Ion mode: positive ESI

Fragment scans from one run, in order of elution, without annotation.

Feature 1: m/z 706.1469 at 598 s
MAJOR (> 10 %): m/z 706.1474
MINOR (≤ 10 %): m/z 215.1412	233.1750	267.8488	325.8776	360.2455	525.3552	699.4835	699.9769	702.4868	703.4742	703.5074	703.9879	704.4957

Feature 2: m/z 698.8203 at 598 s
MAJOR (> 10 %): m/z 215.1488	247.8266	387.2293	438.2892	671.4733	696.1323	696.4694	696.8032	697.1490	697.3087
MINOR (≤ 10 %): m/z 87.0409	117.0867	553.3625	681.8214

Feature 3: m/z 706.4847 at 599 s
MAJOR (> 10 %): m/z 703.4925	704.4960	704.8281	706.4849
MINOR (≤ 10 %): m/z 228.8147	305.2017	344.8938	412.2878	447.2909	554.8643	609.4132	701.0546	702.9913	703.9919

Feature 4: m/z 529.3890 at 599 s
MAJOR (> 10 %): m/z 90.9753	117.0871	190.8999	191.9067	527.3912	529.3857
MINOR (≤ 10 %): m/z 123.0405	140.9945	171.0784	193.0383	212.0680	252.1494	527.2167	527.3478

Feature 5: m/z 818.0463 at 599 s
MAJOR (> 10 %): m/z 117.0914	129.0312	283.2624	284.2684	329.2187	430.2780	496.3333	738.9921	761.4976	815.0646	815.2300	816.0457	816.5029	818.0516

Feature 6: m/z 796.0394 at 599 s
MAJOR (> 10 %): m/z 199.1080	210.1843	311.3005	613.2957	631.1246	760.5222	792.5574	793.5316	796.0367
MINOR (≤ 10 %): m/z 596.8631	714.4380	717.9827	739.4457	793.0390

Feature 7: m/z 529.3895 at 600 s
MAJOR (> 10 %): m/z 527.3948	529.3911
MINOR (≤ 10 %): m/z 115.0755	139.0756	190.9034	208.9040	213.2229	233.1386	269.1281	289.1228	333.1263	387.2095	427.7222	527.2848

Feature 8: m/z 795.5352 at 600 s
MAJOR (> 10 %): m/z 283.2626	309.2860	656.6978	706.1450	716.4672	730.1454	749.1707	791.5262	792.3149	792.5608	792.8723	793.0490	793.5715	795.5389

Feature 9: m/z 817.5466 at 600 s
MAJOR (> 10 %): m/z 283.2610	438.2929	496.3304	729.4835	814.5396	815.0605	817.5459
MINOR (≤ 10 %): m/z 248.1706	526.3612	748.6620	783.5246	814.0251	815.5359	815.6391

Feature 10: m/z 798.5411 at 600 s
MAJOR (> 10 %): m/z 795.5346	796.0400	796.5355	797.0371	798.5527
MINOR (≤ 10 %): m/z 178.9948	283.2675	314.2106	327.1859	457.1283	718.6742	741.1708	794.5071	795.0164

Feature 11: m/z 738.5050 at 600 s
MAJOR (> 10 %): m/z 274.1827	283.2613	322.2125	367.3641	434.2269	734.9755	735.6453	736.0012	736.9982	738.5057
MINOR (≤ 10 %): m/z 174.9966	640.4526	700.9172	725.5609

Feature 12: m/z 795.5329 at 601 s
MAJOR (> 10 %): m/z 793.5320	795.5374
MINOR (≤ 10 %): m/z 138.1014	207.9329	409.9497	476.8323	571.3787	658.9836	712.9225	716.4930	784.6514	793.0283	793.0705	793.7850

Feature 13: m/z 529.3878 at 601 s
MAJOR (> 10 %): m/z 527.3928	529.3907
MINOR (≤ 10 %): m/z 90.9786	99.1146	141.0920	144.9872	158.0664	168.0410	190.8980	192.9098	355.1844	397.1930	526.4335	527.2488

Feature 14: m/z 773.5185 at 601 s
MAJOR (> 10 %): m/z 771.0663	771.5143	773.5246
MINOR (≤ 10 %): m/z 217.1173	427.0439	499.3615	665.8660	712.4589	717.5270	717.7914	737.4979	763.0202	770.5206	771.2657

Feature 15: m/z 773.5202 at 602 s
MAJOR (> 10 %): m/z 715.8317	771.5329	773.5224
MINOR (≤ 10 %): m/z 186.1244	283.2629	309.2751	495.2924	715.5205	716.4698	769.5262	770.8495	771.0131	771.7729	771.8841

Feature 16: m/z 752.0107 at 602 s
MAJOR (> 10 %): m/z 309.2802	706.8376	749.5073	750.1750	752.0113
MINOR (≤ 10 %): m/z 264.2703	351.0074	589.0169	696.1238	716.9885	723.3071	748.5324	749.1584	750.0342

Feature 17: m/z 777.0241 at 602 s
MAJOR (> 10 %): m/z 773.5243	774.0244	774.5333	775.0267	775.5221	777.0304
MINOR (≤ 10 %): m/z 245.9409	283.2668	310.2877	415.3511	695.4701	716.9861	751.5085	772.7468

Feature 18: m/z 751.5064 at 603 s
MAJOR (> 10 %): m/z 283.2624	309.2739	749.5069	749.8367	751.5077
MINOR (≤ 10 %): m/z 123.1164	578.3945	685.4284	687.1237	728.8350	747.8636	748.0021	748.5207	749.0364

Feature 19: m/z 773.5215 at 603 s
MAJOR (> 10 %): m/z 113.0753	309.2769	770.1959	773.5281
MINOR (≤ 10 %): m/z 107.0477	110.0713	286.8630	321.1886	500.6942	748.0118	770.2367	770.8525	771.0385	771.7123

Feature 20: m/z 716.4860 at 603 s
MAJOR (> 10 %): m/z 175.0402	214.1222	233.1790	309.2764	332.9575	379.2419	476.3134	535.0318	541.6844	713.0107	714.1782	714.4926	714.8212	716.4894

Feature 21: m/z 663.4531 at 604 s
MAJOR (> 10 %): m/z 251.0454	327.0758	383.1414	384.1467	439.2041	440.2053	495.2667	496.2654	551.3226	552.3323	607.3889	608.3908	663.4556
MINOR (≤ 10 %): m/z 328.0800

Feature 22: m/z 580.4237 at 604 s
MAJOR (> 10 %): m/z 580.4243
MINOR (≤ 10 %): m/z 137.0536	164.0774	169.1937	223.1005	227.2367	268.0534	282.9812	293.1668	342.2960	363.2879	499.4095	578.0683	578.4144

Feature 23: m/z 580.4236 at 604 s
MAJOR (> 10 %): m/z 580.4238
MINOR (≤ 10 %): m/z 151.0172	219.0217	227.2393	267.1547	284.1020	413.1773	415.2556	426.2212	533.0183	539.9734	577.2866	577.3628	577.8785

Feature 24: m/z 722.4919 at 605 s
MAJOR (> 10 %): m/z 551.3292	663.4523	664.4573	685.4355	686.4371	719.5123
MINOR (≤ 10 %): m/z 383.1449	439.2070	495.2666	607.3839	608.3947	665.4647	720.0187	720.5082

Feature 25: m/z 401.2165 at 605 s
MAJOR (> 10 %): m/z 352.6776	353.1133	353.1894	353.6803	354.6800	377.9991	380.7041	389.7064	399.3109	401.2185
MINOR (≤ 10 %): m/z 131.9781	171.9637	175.1426	399.3732

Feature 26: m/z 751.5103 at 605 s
MAJOR (> 10 %): m/z 87.0533	663.4539	686.4454	749.5021	749.8521	751.5078
MINOR (≤ 10 %): m/z 132.9882	368.8932	416.2725	423.3036	596.8995	685.4542	692.4529	748.9979

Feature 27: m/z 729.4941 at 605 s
MAJOR (> 10 %): m/z 685.4365	686.4415	687.4429	729.4958
MINOR (≤ 10 %): m/z 309.2766	725.4927	725.8354	726.1639

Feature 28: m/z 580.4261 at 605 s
MAJOR (> 10 %): m/z 580.4221
MINOR (≤ 10 %): m/z 127.1482	139.0820	188.9037	189.9794	194.0149	213.0022	340.1820	357.1679	378.2192	467.3147	523.3492	577.2951	577.3598

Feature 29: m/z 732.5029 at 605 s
MAJOR (> 10 %): m/z 283.2652	729.4940	729.9988	730.4985	732.4985
MINOR (≤ 10 %): m/z 177.1218	309.2625	333.2183	687.4436	688.4510	706.1453	706.4872	728.4973	729.8146

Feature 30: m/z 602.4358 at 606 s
MAJOR (> 10 %): m/z 602.4330
MINOR (≤ 10 %): m/z 113.1317	132.9861	163.0840	184.0367	211.0039	225.0130	285.1519	290.1889	305.1322	433.1256	598.7663	599.4252	600.3875

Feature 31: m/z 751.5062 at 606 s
MAJOR (> 10 %): m/z 87.0527	309.2766	722.5138	749.5196	749.8407	751.5159
MINOR (≤ 10 %): m/z 446.2740	665.0469	685.4279	713.5385	716.4896	748.5327	749.3732	749.7960

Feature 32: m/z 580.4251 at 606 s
MAJOR (> 10 %): m/z 580.4209
MINOR (≤ 10 %): m/z 115.9623	125.0164	169.1978	177.9977	186.1299	227.2390	232.0653	279.1304	299.7393	319.2091	441.0225	485.8669	577.3763

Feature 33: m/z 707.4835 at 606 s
MAJOR (> 10 %): m/z 247.8269	707.4828
MINOR (≤ 10 %): m/z 117.0905	241.0356	244.1602	273.1839	380.2425	662.9373	679.1663	704.4515	704.5045	705.4678	705.5063	705.7983

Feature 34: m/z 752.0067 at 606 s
MAJOR (> 10 %): m/z 748.5222	749.4907	749.8389	750.1804	750.4884	752.0086
MINOR (≤ 10 %): m/z 309.2759	657.3887	677.5769	687.4570	694.4641	730.4778	749.5317	750.0399

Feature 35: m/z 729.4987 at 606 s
MAJOR (> 10 %): m/z 685.4393	686.4369	687.4376	725.8406	726.1638	727.9964	729.4952
MINOR (≤ 10 %): m/z 163.0688	414.1869	672.9161	685.4959	725.4753	726.4890	727.5179

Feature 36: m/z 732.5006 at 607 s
MAJOR (> 10 %): m/z 729.4943	729.9932	730.5049	730.9970	732.5060
MINOR (≤ 10 %): m/z 283.2647	309.2741	452.2485	488.3263	687.4454	729.8243	730.1337

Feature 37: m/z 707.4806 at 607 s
MAJOR (> 10 %): m/z 707.4825
MINOR (≤ 10 %): m/z 117.0904	286.8582	309.2799	325.2090	447.2717	703.9905	704.5079	704.9962	705.1683	705.5082	705.6780	705.8387	705.8736

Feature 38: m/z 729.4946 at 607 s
MAJOR (> 10 %): m/z 309.2832	685.4410	686.4417	687.4280	725.5001	725.5588	725.8265	726.1552	726.5070	726.8311	727.5131	729.4940
MINOR (≤ 10 %): m/z 283.2634	727.5544

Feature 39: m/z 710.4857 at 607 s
MAJOR (> 10 %): m/z 706.4866	706.8193	707.1537	707.4802	707.9790	708.4898	708.9838	710.4850
MINOR (≤ 10 %): m/z 257.1580	283.2730	283.3156	701.5734	706.1444	707.8265

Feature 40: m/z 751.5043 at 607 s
MAJOR (> 10 %): m/z 309.2794	749.5100	749.8434	751.5088
MINOR (≤ 10 %): m/z 165.0588	175.1373	271.2698	286.8757	349.1147	641.9475	729.7710	740.5411	748.5162	749.1841

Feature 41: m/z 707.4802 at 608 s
MAJOR (> 10 %): m/z 707.4819
MINOR (≤ 10 %): m/z 117.0892	175.1357	253.2021	257.1599	283.2663	342.4211	699.8541	702.8851	704.0132	704.4972	705.0008	705.4600	705.8031

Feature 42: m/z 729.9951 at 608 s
MAJOR (> 10 %): m/z 309.2798	414.8979	685.4340	685.4952	686.4347	706.8227	726.1664	726.4962	727.4971	729.9952
MINOR (≤ 10 %): m/z 97.1033	687.5527	726.9777	728.4833

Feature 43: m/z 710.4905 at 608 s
MAJOR (> 10 %): m/z 706.8169	707.1638	707.4837	707.9830	708.4807	710.4847
MINOR (≤ 10 %): m/z 81.0307	99.0802	195.1496	283.2607	284.2713	387.2520	706.2032	707.8143

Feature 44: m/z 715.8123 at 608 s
MAJOR (> 10 %): m/z 115.0718	211.0948	229.1412	266.8372	267.1811	277.2184	394.2371	484.6591	563.3651	711.9990	712.4931	713.3555	713.9957	715.8180

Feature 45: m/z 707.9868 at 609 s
MAJOR (> 10 %): m/z 706.1525	706.4827	707.9857
MINOR (≤ 10 %): m/z 110.0760	267.1802	476.3111	647.3901	662.3868	698.5452	704.4918	705.4583	705.5112	705.9959	706.3192

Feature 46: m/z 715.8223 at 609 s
MAJOR (> 10 %): m/z 117.0923	163.0696	309.2794	359.2195	713.3463	713.8306	715.8142
MINOR (≤ 10 %): m/z 200.1287	295.8486	429.2176	700.4635	710.9110	712.0114	714.1417

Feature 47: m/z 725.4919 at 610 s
MAJOR (> 10 %): m/z 685.4382	686.4279	723.4913	725.4937
MINOR (≤ 10 %): m/z 265.2596	273.1834	309.2831	393.0496	663.9671	694.9731	719.6275	722.5057	723.8420	723.9863

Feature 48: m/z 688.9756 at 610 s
MAJOR (> 10 %): m/z 685.4415	685.9694	686.4628	686.7756	686.9835	687.4508	688.9741
MINOR (≤ 10 %): m/z 220.1716	254.1792	447.2838	583.3551	647.0446	685.3472	687.3479

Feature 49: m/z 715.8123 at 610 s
MAJOR (> 10 %): m/z 305.8751	394.2459	712.5062	715.8159
MINOR (≤ 10 %): m/z 217.1037	244.1593	287.1874	311.1494	321.2095	441.1623	532.0176	712.0184	713.9865	714.1701

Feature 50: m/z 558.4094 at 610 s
MAJOR (> 10 %): m/z 117.0958	558.4111
MINOR (≤ 10 %): m/z 94.0360	167.9085	209.9920	295.1541	332.8346	342.9056	394.4436	426.9056	474.4401	504.2799	555.3997	556.8344

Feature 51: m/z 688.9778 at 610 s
MAJOR (> 10 %): m/z 283.2640	685.4547	685.9717	686.4527	686.9669	688.9819
MINOR (≤ 10 %): m/z 267.1772	309.2768	373.2369	486.0079	679.6082	685.3118	685.3732	687.3532

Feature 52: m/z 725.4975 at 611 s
MAJOR (> 10 %): m/z 685.4390	686.4431	723.4997	725.4949
MINOR (≤ 10 %): m/z 233.1726	244.1670	340.7389	510.3462	551.3453	603.4167	663.4443	721.5157	722.7327	723.1722

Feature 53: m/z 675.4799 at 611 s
MAJOR (> 10 %): m/z 643.9849	671.5602	672.4675	672.7799	672.9353	672.9708	673.4630	673.7855	673.9605	675.4839
MINOR (≤ 10 %): m/z 273.1784	295.1499	529.2526	673.3356

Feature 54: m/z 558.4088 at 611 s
MAJOR (> 10 %): m/z 162.0970	206.9979	209.0826	217.1072	393.2161	558.4064
MINOR (≤ 10 %): m/z 122.0328	171.0301	247.0481	255.1315	277.2322	284.2909	468.3010	541.4361

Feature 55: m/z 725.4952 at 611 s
MAJOR (> 10 %): m/z 267.1747	685.4404	686.4338	725.4923
MINOR (≤ 10 %): m/z 117.0898	305.8729	447.2841	621.4122	663.4606	687.4471	694.4667	722.9993	723.4995	723.9927

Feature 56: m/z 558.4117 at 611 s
MAJOR (> 10 %): m/z 558.4100
MINOR (≤ 10 %): m/z 117.9613	194.0547	201.0196	208.0903	224.0797	248.2023	271.0887	371.2274	375.2055	386.9789	391.0493	422.3311	555.3925

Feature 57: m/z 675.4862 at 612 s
MAJOR (> 10 %): m/z 101.0641	117.9574	309.1579	309.2795	668.2112	672.4642	672.8271	672.9677	673.1008	673.2305	673.3059	673.4614	673.9788	675.4770

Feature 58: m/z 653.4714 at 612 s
MAJOR (> 10 %): m/z 101.0932	165.0307	318.0529	326.1460	509.3351	583.3871	590.3865	650.3410	650.4449	650.9532	651.3315	651.4898	651.9548	653.4713

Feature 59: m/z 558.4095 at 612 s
MAJOR (> 10 %): m/z 558.4102
MINOR (≤ 10 %): m/z 117.9553	157.0844	171.0791	207.9875	217.1072	283.1428	301.0093	309.7311	319.1474	326.1098	369.0605	393.0438	555.2842

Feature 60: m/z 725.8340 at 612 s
MAJOR (> 10 %): m/z 685.4313	725.8305
MINOR (≤ 10 %): m/z 81.0299	265.2612	273.1983	389.2646	503.3198	613.7014	686.4594	722.0226	722.1492	723.5081	724.0046	724.1785

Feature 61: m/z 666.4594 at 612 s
MAJOR (> 10 %): m/z 283.2646	495.2625	520.2277	580.4329	635.3192	663.4550	663.9540	664.4575	664.5078	666.4673
MINOR (≤ 10 %): m/z 265.1401	281.1412	487.3372	515.8820

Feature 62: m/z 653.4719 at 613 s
MAJOR (> 10 %): m/z 637.1855	650.0964	650.4520	650.9496	651.4515	653.4689
MINOR (≤ 10 %): m/z 165.0447	173.0711	215.0018	264.8577	402.9328	411.2378	481.2534	650.3105

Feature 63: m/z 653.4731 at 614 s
MAJOR (> 10 %): m/z 650.4443	650.9438	651.1187	651.4393	653.4758
MINOR (≤ 10 %): m/z 95.0849	169.1956	391.0547	432.9750	453.2932	483.0674	545.3857	650.7748	651.7718

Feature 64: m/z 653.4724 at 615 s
MAJOR (> 10 %): m/z 609.9530	610.2685	649.9528	650.4421	650.9459	653.4706
MINOR (≤ 10 %): m/z 81.0257	123.0383	269.1370	295.1592	337.1300	525.3464	540.2707	612.3922

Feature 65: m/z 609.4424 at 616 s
MAJOR (> 10 %): m/z 181.0854	606.4088	609.4480
MINOR (≤ 10 %): m/z 81.0297	207.0930	281.1584	351.9996	375.0063	379.7307	440.9429	475.2766	566.4047	606.9045	607.4390

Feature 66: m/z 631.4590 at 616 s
MAJOR (> 10 %): m/z 628.9277	631.4624
MINOR (≤ 10 %): m/z 104.1042	252.1261	299.2361	311.2975	337.0991	403.2071	563.3729	588.9614	608.9686	628.4305	628.4740	629.4498

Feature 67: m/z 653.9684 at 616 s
MAJOR (> 10 %): m/z 650.9525	651.4313	653.9769
MINOR (≤ 10 %): m/z 161.0188	247.1178	264.2815	293.1379	372.0110	422.7944	485.1448	640.5727	650.4525	651.3364	651.4871

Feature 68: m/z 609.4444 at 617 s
MAJOR (> 10 %): m/z 609.4424
MINOR (≤ 10 %): m/z 115.9635	193.0016	206.0051	209.1118	217.1074	273.1176	307.0240	363.2193	386.1677	521.1545	606.4250	606.9688	607.3386

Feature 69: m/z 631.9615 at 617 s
MAJOR (> 10 %): m/z 108.0754	115.9640	123.0392	204.0612	257.1323	347.0959	467.2267	515.0814	532.0477	558.4994	628.7520	629.3219	629.4538	631.9614

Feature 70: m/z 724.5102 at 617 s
MAJOR (> 10 %): m/z 215.1415	244.1623	410.2590	467.3047	647.2433	666.2134	685.4556	686.4373	692.4885	702.2667	721.0443	721.4503	722.5039	723.0095

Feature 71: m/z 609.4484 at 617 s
MAJOR (> 10 %): m/z 609.4442
MINOR (≤ 10 %): m/z 85.0967	98.0796	117.0905	169.1964	237.1102	270.2149	271.1231	281.2480	305.9851	351.1800	420.2622	487.2884	574.8762

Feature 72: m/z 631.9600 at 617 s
MAJOR (> 10 %): m/z 111.0796	279.9209	490.3514	628.9635	630.4348	631.9639
MINOR (≤ 10 %): m/z 195.8044	239.0491	393.2921	424.7133	563.3914	587.9287	600.3708	629.0765

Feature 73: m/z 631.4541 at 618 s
MAJOR (> 10 %): m/z 628.4324	629.4816	631.4590
MINOR (≤ 10 %): m/z 123.0393	293.0229	392.9451	487.9766	620.9767	628.9073	628.9479	628.9805	629.0796	629.4280	629.7691

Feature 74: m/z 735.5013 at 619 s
MAJOR (> 10 %): m/z 81.0307	107.9678	215.1460	253.1082	341.2303	440.1745	448.5424	466.9770	606.9769	732.5389	732.9843	733.0256	733.1843	733.5338

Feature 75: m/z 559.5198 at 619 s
MAJOR (> 10 %): m/z 559.5167
MINOR (≤ 10 %): m/z 95.0808	105.0674	156.9515	157.1250	210.0872	217.1200	253.1312	325.1705	448.8553	468.2164	557.2005	557.2492	557.3124

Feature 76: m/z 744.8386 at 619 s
MAJOR (> 10 %): m/z 123.0415	173.0861	263.1117	270.8196	273.1663	337.2051	433.0666	578.3940	602.8129	658.4105	741.0148	742.9998	743.0416	744.8394

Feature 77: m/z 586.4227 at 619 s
MAJOR (> 10 %): m/z 586.4241
MINOR (≤ 10 %): m/z 123.0421	123.0575	158.9645	199.0507	225.0665	234.1100	236.9923	352.9481	415.2037	426.2627	520.2106	531.3242	545.0162

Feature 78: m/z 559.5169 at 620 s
MAJOR (> 10 %): m/z 559.5182
MINOR (≤ 10 %): m/z 90.9743	97.0666	200.9734	225.0750	234.0233	358.3464	390.9970	455.9415	517.2969	529.0857	557.2880	557.4124	557.6536

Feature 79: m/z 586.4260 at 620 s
MAJOR (> 10 %): m/z 271.1103	586.4233
MINOR (≤ 10 %): m/z 75.0439	115.0846	117.0277	134.9968	193.0743	207.0823	259.1051	342.1638	389.2380	529.8345	583.2618	583.3801

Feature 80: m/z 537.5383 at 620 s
MAJOR (> 10 %): m/z 281.2949	282.2787	283.2802	299.3070	300.3093	537.5370
MINOR (≤ 10 %): m/z 90.9731	115.9635	349.2310	385.1554	407.1304	489.8098	489.8569	534.2313

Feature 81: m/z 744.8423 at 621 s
MAJOR (> 10 %): m/z 237.0344	243.9482	338.8614	358.2358	525.3624	648.7816	683.6367	715.2386	725.4935	725.8169	740.8489	741.0171	741.5205	744.8376

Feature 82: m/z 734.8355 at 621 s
MAJOR (> 10 %): m/z 81.0312	87.0416	101.0537	123.0364	287.1950	430.2894	438.2742	559.5154	621.4068	641.4471	731.2675	732.5375	733.0343	733.1709

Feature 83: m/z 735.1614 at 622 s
MAJOR (> 10 %): m/z 731.4811	732.5341	733.4866	735.1626
MINOR (≤ 10 %): m/z 211.0906	228.8149	277.0229	328.1709	395.0743	496.3229	670.4588	720.4858	723.5261	733.1685

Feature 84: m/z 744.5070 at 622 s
MAJOR (> 10 %): m/z 123.0393	434.2345	496.3452	561.3725	587.3668	621.4420	677.4622	702.0094	718.8847	730.9771	741.4983	742.3839	742.8549	744.5020

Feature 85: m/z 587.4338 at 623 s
MAJOR (> 10 %): m/z 585.3994	587.4303
MINOR (≤ 10 %): m/z 310.8340	313.1177	371.2343	379.1756	385.1907	526.0266	576.9363	584.2722	585.3452	585.4642	585.5303	585.9290

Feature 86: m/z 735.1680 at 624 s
MAJOR (> 10 %): m/z 214.1361	277.1830	286.1853	389.2448	395.9238	409.2671	445.2767	590.0750	629.1041	732.0621	732.4997	733.0686	733.1633	735.1699

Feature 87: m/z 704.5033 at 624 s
MAJOR (> 10 %): m/z 101.0603	174.9906	181.0842	317.2033	331.1821	489.8185	559.5156	700.8273	701.1534	702.0084	702.5087	702.7914	702.9940	704.5114

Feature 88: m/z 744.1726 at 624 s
MAJOR (> 10 %): m/z 325.2192	411.2071	561.6996	563.3823	576.9941	583.9097	707.5306	741.3693	741.5334	741.9988	742.5313	744.1697
MINOR (≤ 10 %): m/z 740.4827	741.9663

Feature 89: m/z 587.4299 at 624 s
MAJOR (> 10 %): m/z 585.4507	587.4271
MINOR (≤ 10 %): m/z 166.0539	188.9109	215.1453	251.0969	289.0728	358.0462	365.2466	385.1681	567.9876	585.0836	585.2915	585.3750

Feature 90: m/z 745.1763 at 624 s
MAJOR (> 10 %): m/z 335.2183	742.3289	742.5159	743.3729	743.5041	745.1744
MINOR (≤ 10 %): m/z 267.1796	353.1578	383.9325	434.2796	525.3330	609.7890	725.7859	743.0139

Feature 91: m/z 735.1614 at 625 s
MAJOR (> 10 %): m/z 99.0762	227.8113	719.8217	732.5115	732.8490	733.1933	733.5126	735.1592
MINOR (≤ 10 %): m/z 87.0445	117.0916	186.1232	217.1006	562.3731	733.0712
